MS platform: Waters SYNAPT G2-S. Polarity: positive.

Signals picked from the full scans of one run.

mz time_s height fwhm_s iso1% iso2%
348.886 258 1.7e2 115 - -
215.127 262 1.8e3 40 - -
286.050 262 3.8e2 33 - -
216.933 262 3.5e2 117 - -
193.930 262 2.0e2 64 - -
174.938 262 2.0e2 117 - -
223.957 262 1.3e2 36 - -
209.048 266 1.9e3 12 - -
242.023 266 1.6e3 15 - -
247.027 266 7.8e2 12 - -
193.916 266 6.7e2 112 - -
171.100 266 5.6e2 20 - -
116.971 266 3.8e2 43 - -
214.921 266 2.2e2 41 - -
331.888 266 2.1e2 36 - -
141.074 266 1.6e2 31 - -
755.358 270 4.7e2 36 - -
357.844 270 2.8e2 36 - -
174.128 270 2.7e2 36 - -
389.811 270 2.1e2 28 - -
158.961 275 1.6e3 261 - -
247.143 275 6.8e2 16 - -
755.612 275 5.2e2 64 - -
229.144 275 4.5e2 31 - -
234.941 275 3.1e2 44 - -
168.926 275 2.2e2 33 - -
195.121 275 2.1e2 52 - -
292.857 275 2.0e2 51 - -
114.092 275 1.7e2 44 - -
224.904 275 1.1e2 33 - -
103.956 278 3.8e2 92 - -
177.127 278 3.3e2 77 - -
411.756 278 3.0e2 84 - -
176.935 278 2.9e2 25 - -
189.945 278 2.8e2 140 - -
145.930 278 2.3e2 95 - -
248.905 278 2.0e2 49 - -
199.943 278 2.0e2 20 - -
185.927 283 4.8e2 80 - -
215.889 283 4.6e2 48 - -
142.986 283 2.3e2 44 - -
479.284 283 2.1e2 20 - -
328.876 283 2.1e2 64 - -
207.100 283 1.6e2 44 - -
128.952 283 1.5e2 44 - -
125.963 283 1.5e2 36 - -
275.889 286 5.3e2 51 - -
288.920 286 4.1e2 216 - -
310.938 286 3.7e2 44 - -
196.886 286 3.6e2 89 - -
303.882 286 2.4e2 72 - -
232.890 286 2.2e2 61 - -
128.973 286 2.0e2 67 - -
158.003 286 1.4e2 31 - -
218.865 286 1.4e2 28 - -
290.857 290 1.5e3 232 - -
307.860 290 6.3e2 128 - -
237.938 290 5.5e2 51 - -
113.941 290 3.4e2 24 - -
285.881 290 3.2e2 48 - -
375.850 290 2.6e2 151 - -
126.961 290 2.3e2 48 - -
105.954 290 2.2e2 28 - -
445.804 290 2.1e2 71 - -
228.887 290 1.8e2 48 - -
115.940 290 1.5e2 61 - -
240.391 290 1.2e2 28 - -
181.933 294 1.6e3 232 - -
307.857 294 5.1e2 56 - -
159.957 294 4.3e2 52 - -
405.241 294 2.6e2 28 - -
209.947 294 2.4e2 20 - -
335.180 294 2.3e2 56 - -
329.843 294 2.1e2 36 - -
292.851 294 1.6e2 33 - -
221.161 298 2.9e2 56 - -
141.983 303 1.5e3 244 - -
170.096 303 1.1e3 245 - -
367.827 303 4.6e2 49 - -
219.897 303 3.5e2 28 - -
331.883 303 3.2e2 76 - -
230.887 303 3.0e2 36 - -
273.855 303 2.1e2 72 - -
267.135 303 1.9e2 43 - -
124.977 303 1.8e2 20 - -
235.169 303 1.6e2 31 - -
309.936 306 1.7e3 265 - -
210.111 306 2.6e2 24 - -
308.864 306 2.5e2 48 - -
140.988 306 2.1e2 72 - -
339.834 306 2.1e2 41 - -
237.940 311 6.1e2 31 - -
161.096 311 5.9e2 40 - -
357.845 311 4.2e2 20 - -
158.118 311 3.6e2 35 - -
225.911 311 2.8e2 72 - -
402.808 311 2.2e2 69 - -
116.962 311 1.7e2 41 - -
119.957 311 1.5e2 28 - -
233.114 314 2.1e3 20 13 -
209.939 314 7.6e2 69 - -
266.915 314 7.0e2 156 - -
247.896 314 4.2e2 51 - -
385.836 314 3.4e2 48 - -
280.867 314 3.1e2 52 - -
339.829 314 2.1e2 25 - -
317.854 314 1.8e2 20 - -
132.954 314 1.4e2 36 - -
286.920 318 1.4e3 272 - -
220.925 318 3.4e2 28 - -
152.922 318 2.9e2 216 - -
192.938 318 2.8e2 36 - -
396.791 318 1.7e2 20 - -
245.098 318 1.3e2 36 - -
209.928 322 1.9e3 108 18 -
184.885 322 1.2e3 260 - -
213.922 322 7.5e2 148 - -
131.951 322 7.4e2 232 - -
197.917 322 5.2e2 56 - -
263.904 322 4.2e2 28 - -
243.898 322 3.7e2 67 - -
192.924 322 3.3e2 36 - -
108.962 322 2.5e2 87 - -
157.891 322 2.4e2 48 - -
255.876 322 2.2e2 28 - -
101.959 322 1.9e2 56 - -
130.008 322 1.8e2 56 - -
195.120 322 1.6e2 31 - -
192.948 326 1.8e3 245 - -
197.914 326 7.9e2 25 - -
101.940 326 5.7e2 72 - -
251.901 326 5.0e2 120 - -
262.857 326 3.5e2 96 - -
182.058 326 2.7e2 72 - -
116.971 326 1.9e2 25 - -
182.932 326 1.9e2 52 - -
144.982 326 1.8e2 41 - -
179.917 330 7.9e2 237 - -
246.894 330 6.8e2 48 - -
133.912 330 4.0e2 216 - -
258.886 330 3.8e2 31 - -
234.943 330 2.5e2 36 - -
252.896 330 2.3e2 20 - -
238.937 330 1.5e2 44 - -
218.869 330 1.4e2 28 - -
165.991 330 1.4e2 28 - -
142.966 334 1.2e3 199 - -
209.943 334 7.9e2 28 - -
227.883 334 7.7e2 196 - -
220.112 334 4.1e2 36 - -
647.669 334 4.0e2 28 - -
149.023 334 2.6e2 23 - -
104.009 334 2.3e2 28 - -
311.934 334 2.0e2 25 - -
105.963 334 1.3e2 25 - -
755.362 339 1.2e3 40 - -
191.932 339 7.9e2 120 - -
222.959 339 7.9e2 236 - -
100.511 339 3.6e2 33 - -
219.926 339 3.1e2 64 - -
174.938 339 2.7e2 28 - -
720.364 342 9.9e2 20 - -
282.220 342 4.4e2 23 - -
213.887 342 2.8e2 28 - -
310.935 342 2.1e2 36 - -
714.696 346 1.4e3 16 176 -
648.003 346 1.2e3 15 - -
648.162 346 7.3e2 32 - -
124.086 346 3.4e2 36 - -
285.882 346 2.8e2 28 - -
174.128 346 2.6e2 36 - -
613.029 350 1.0e3 16 - -
331.208 350 7.7e2 15 - -
135.992 350 6.6e2 87 - -
197.908 350 6.1e2 25 - -
720.187 350 5.3e2 23 - -
720.020 350 5.0e2 25 - -
177.901 350 4.2e2 23 - -
237.934 350 4.0e2 56 - -
235.131 350 2.9e2 96 - -
714.858 354 2.1e3 16 157 -
612.883 354 1.1e3 13 - -
458.899 354 5.5e2 23 - -
239.089 358 6.1e2 16 - -
151.923 362 1.6e3 17 - -
808.759 370 2.0e3 25 - -
823.738 370 1.5e3 24 - -
849.438 374 1.9e3 17 - -
846.258 374 1.8e3 26 - -
810.315 374 1.7e3 16 - -
812.463 379 1.7e3 33 - -
703.570 382 1.9e3 78 60 -
813.607 382 1.6e3 33 - -
783.561 387 1.8e3 29 - -
756.549 387 1.6e3 25 - -
759.568 387 1.5e3 29 - -
315.176 391 1.3e3 25 - -
151.922 391 1.2e3 44 - -
183.988 396 2.1e3 16 - -
811.595 396 1.9e3 95 - -
165.978 396 1.2e3 24 - -
814.404 396 1.1e3 25 - -
236.938 396 9.7e2 58 - -
126.971 399 1.1e3 49 - -
142.966 399 9.3e2 46 - -
125.987 399 9.1e2 61 - -
290.858 399 7.3e2 54 - -
834.578 403 1.7e3 16 - -
813.863 403 6.4e2 29 - -
847.733 408 1.0e3 29 - -
319.191 408 1.0e3 87 - -
766.525 408 7.5e2 32 - -
844.530 411 1.1e3 24 - -
812.107 416 1.0e3 46 - -
748.370 416 9.4e2 58 - -
103.956 416 8.9e2 66 - -
810.965 416 7.8e2 36 - -
750.542 425 9.6e2 90 - -
587.342 425 9.1e2 29 - -
815.689 425 6.5e2 41 - -
565.332 428 2.0e3 20 - -
114.971 428 7.2e2 37 - -
786.647 428 7.1e2 29 - -
263.160 428 5.0e2 32 - -
848.740 432 1.7e3 29 - -
184.885 432 1.3e3 73 - -
215.889 432 6.4e2 66 - -
616.366 437 1.4e3 13 - -
412.775 437 1.0e3 78 - -
458.899 437 6.6e2 20 - -
414.266 437 6.2e2 49 - -
813.509 440 1.8e3 20 - -
259.093 440 1.5e3 17 - -
735.569 440 8.9e2 87 - -
777.898 445 6.3e2 32 - -
752.551 445 5.3e2 29 - -
187.126 445 5.3e2 41 - -
514.315 449 1.3e3 29 - -
426.317 449 8.7e2 66 - -
501.296 453 2.2e3 38 - -
647.835 453 5.4e2 32 - -
715.034 457 1.6e3 63 - -
780.546 457 1.3e3 37 - -
804.550 457 1.0e3 34 - -
790.617 457 4.3e2 29 - -
747.460 461 1.6e3 33 - -
217.104 461 1.2e3 95 - -
812.671 461 1.1e3 41 - -
766.533 461 7.0e2 41 - -
143.959 461 6.2e2 32 - -
171.149 469 1.3e3 90 - -
763.589 469 5.3e2 25 - -
549.993 474 1.9e3 33 - -
605.893 474 1.9e3 29 - -
442.593 474 1.6e3 24 - -
696.926 474 1.1e3 25 - -
335.219 474 1.1e3 25 - -
455.261 474 7.4e2 29 - -
330.299 478 1.9e3 25 - -
564.670 478 1.7e3 22 - -
535.652 478 1.6e3 29 - -
117.960 478 1.3e3 102 - -
768.556 478 1.1e3 46 - -
528.307 483 2.1e3 26 - -
813.493 490 2.1e3 17 - -
580.341 490 2.0e3 21 - -
734.565 490 1.9e3 111 - -
768.546 490 1.9e3 62 - -
506.358 490 1.9e3 107 - -
752.489 490 1.8e3 21 - -
170.096 495 1.6e3 107 - -
817.777 639 2.1e3 21 - -
719.266 644 2.0e3 50 - -
668.428 648 2.0e3 29 - -
768.294 656 2.1e3 49 - -
779.512 656 2.0e3 78 - -
733.962 656 1.8e3 46 - -
785.912 661 2.2e3 21 - -
711.850 661 2.1e3 20 - -
742.880 661 2.0e3 37 - -
790.104 661 1.9e3 29 - -
773.084 661 1.8e3 41 - -
771.298 661 1.8e3 33 - -
686.427 661 1.7e3 37 - -
765.996 665 1.9e3 34 - -
761.282 668 2.1e3 29 - -
696.936 668 2.0e3 37 - -
723.256 668 1.9e3 29 - -
711.649 668 1.8e3 20 - -
669.428 668 1.7e3 34 - -
812.296 668 1.6e3 24 - -
751.882 673 1.8e3 17 - -
812.326 673 1.6e3 29 - -
738.486 677 1.9e3 29 - -
688.431 685 2.2e3 24 - -
844.539 685 2.1e3 29 - -
841.524 685 1.7e3 42 - -
738.455 685 1.7e3 37 - -
808.528 685 1.6e3 24 - -
805.770 685 1.6e3 32 - -
801.317 690 2.2e3 25 - -
742.486 690 2.2e3 46 - -
739.460 690 2.1e3 29 - -
807.507 690 2.0e3 41 - -
811.517 690 1.9e3 45 - -
689.432 690 1.9e3 24 - -
730.958 690 1.9e3 29 - -
718.443 690 1.8e3 37 - -
792.706 690 1.7e3 29 - -
787.523 693 2.2e3 41 - -
833.525 693 2.1e3 103 - -
805.547 702 2.0e3 42 - -
751.480 710 2.2e3 66 - -
744.482 710 2.2e3 25 - -
727.547 714 2.0e3 20 - -
829.537 714 1.9e3 34 - -
811.531 714 1.5e3 49 - -
730.459 714 1.5e3 17 - -
825.515 714 1.3e3 29 - -
771.482 719 2.0e3 42 - -
792.516 719 2.0e3 42 - -
707.456 719 1.9e3 53 - -
842.540 719 1.9e3 78 - -
815.523 719 1.6e3 57 - -
755.487 719 1.6e3 34 - -
706.464 719 1.5e3 34 - -
801.504 719 1.5e3 45 - -
706.442 719 1.4e3 29 - -
837.546 719 1.3e3 37 - -
693.430 719 1.1e3 29 - -
753.489 722 1.9e3 32 - -
756.598 722 1.9e3 24 - -
767.497 722 1.6e3 49 - -
711.444 722 1.6e3 29 - -
714.446 722 1.6e3 37 - -
712.959 722 1.4e3 34 - -
747.258 722 1.1e3 41 - -
732.478 726 1.9e3 49 - -
800.506 726 1.7e3 78 - -
774.712 726 1.1e3 37 - -
683.519 731 1.9e3 20 - -
826.517 731 1.8e3 45 - -
807.522 731 1.5e3 29 - -
744.587 731 1.2e3 29 - -
731.461 734 1.7e3 44 - -
771.501 734 1.7e3 78 - -
720.451 734 1.6e3 41 - -
763.493 739 2.1e3 66 - -
793.498 739 1.9e3 29 - -
783.490 739 1.5e3 24 - -
788.006 739 1.4e3 29 - -
171.149 742 1.2e3 52 - -
834.600 747 1.5e3 57 - -
783.058 751 1.3e3 20 - -
279.092 751 1.3e3 41 - -
723.490 751 1.1e3 45 - -
273.166 751 1.1e3 17 - -
839.533 754 2.0e3 49 - -
787.511 754 2.0e3 37 58 -
764.487 754 1.6e3 25 - -
772.486 754 1.5e3 62 - -
787.747 754 9.2e2 32 - -
801.521 759 2.1e3 25 - -
776.489 759 1.4e3 37 - -
770.498 759 1.4e3 52 - -
800.624 759 1.2e3 32 - -
798.626 759 1.1e3 29 - -
739.491 759 8.8e2 25 - -
847.545 763 1.4e3 29 - -
782.997 763 8.2e2 37 - -
806.060 768 1.9e3 24 - -
818.526 768 1.3e3 41 - -
735.575 771 1.9e3 62 - -
790.516 771 1.3e3 29 - -
786.504 776 1.5e3 36 - -
184.073 776 1.5e3 36 - -
806.498 776 1.2e3 29 - -
123.092 780 8.9e2 49 - -
790.612 783 1.2e3 25 - -
817.546 783 8.8e2 45 - -
179.063 783 7.0e2 20 - -
125.108 788 8.8e2 24 - -
743.471 796 2.0e3 26 - -
229.141 796 2.0e3 139 - -
755.476 800 2.2e3 26 - -
258.861 817 1.1e3 25 - -
184.884 821 1.6e3 17 - -
156.890 821 9.1e2 25 - -
154.990 821 6.9e2 33 - -
173.079 821 6.2e2 33 - -
199.180 821 4.3e2 36 - -
183.962 821 4.2e2 40 - -
140.996 821 4.1e2 28 - -
217.859 826 2.0e3 45 - -
197.916 826 7.5e2 23 - -
149.955 826 7.2e2 45 - -
291.863 826 6.3e2 40 - -
363.787 826 5.1e2 32 - -
130.008 826 4.4e2 28 - -
347.813 826 4.3e2 13 - -
